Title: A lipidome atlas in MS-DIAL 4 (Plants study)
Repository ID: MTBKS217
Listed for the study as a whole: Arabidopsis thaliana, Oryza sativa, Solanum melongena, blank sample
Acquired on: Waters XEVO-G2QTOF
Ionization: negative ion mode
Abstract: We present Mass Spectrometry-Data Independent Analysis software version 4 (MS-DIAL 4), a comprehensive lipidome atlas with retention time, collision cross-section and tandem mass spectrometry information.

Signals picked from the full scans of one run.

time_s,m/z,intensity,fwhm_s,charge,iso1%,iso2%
467,130.0419,2.4e2,3,-,-,-
468,146.9247,3.0e2,1,-,-,-
468,189.8603,2.2e2,3,-,-,-
468,545.4994,2.6e2,3,-,-,-
468,182.9893,5.3e2,2,-,-,-
468,195.8108,3.9e2,8,-,-,-
469,231.9329,4.3e2,7,-,-,-
469,136.8904,2.2e2,2,-,-,-
469,112.9986,3.3e2,2,-,-,-
469,137.0079,2.7e2,2,-,-,-
469,691.6069,3.3e2,5,1,67,-
470,224.8953,4.8e2,2,-,-,-
470,245.9483,3.6e2,4,-,-,-
470,144.9226,3.3e2,3,-,-,-
470,121.0409,2.3e2,2,-,-,-
470,144.8819,5.2e2,14,-,-,-
470,485.2792,2.8e2,2,-,-,-
470,221.8439,2.4e2,5,-,-,-
470,937.5392,6.1e2,2,-,-,-
470,101.9317,3.2e2,2,-,-,-
470,189.8634,2.9e2,2,-,-,-
470,201.9608,2.3e2,3,-,-,-
470,507.5068,2.2e2,3,-,-,-
471,134.0351,3.4e2,5,-,-,-
471,146.9664,3.5e2,3,-,-,-
471,695.4572,2.2e2,2,-,-,-
471,231.9345,4.8e2,3,-,-,-
471,136.0527,4.3e2,3,-,-,-
471,102.9334,3.0e2,6,-,-,-
472,219.8455,4.0e2,1,-,-,-
472,951.5099,3.2e2,1,-,-,-
472,243.9508,2.4e2,3,-,-,-
473,101.9349,6.0e2,3,-,-,-
473,938.5456,4.7e2,1,-,-,-
473,162.8919,2.4e2,4,-,-,-
473,196.8862,2.2e2,2,-,-,-
473,121.0395,3.4e2,2,-,-,-
474,150.0672,2.8e2,4,-,-,-
474,110.0273,2.7e2,2,-,-,-
474,182.8359,2.2e2,2,-,-,-
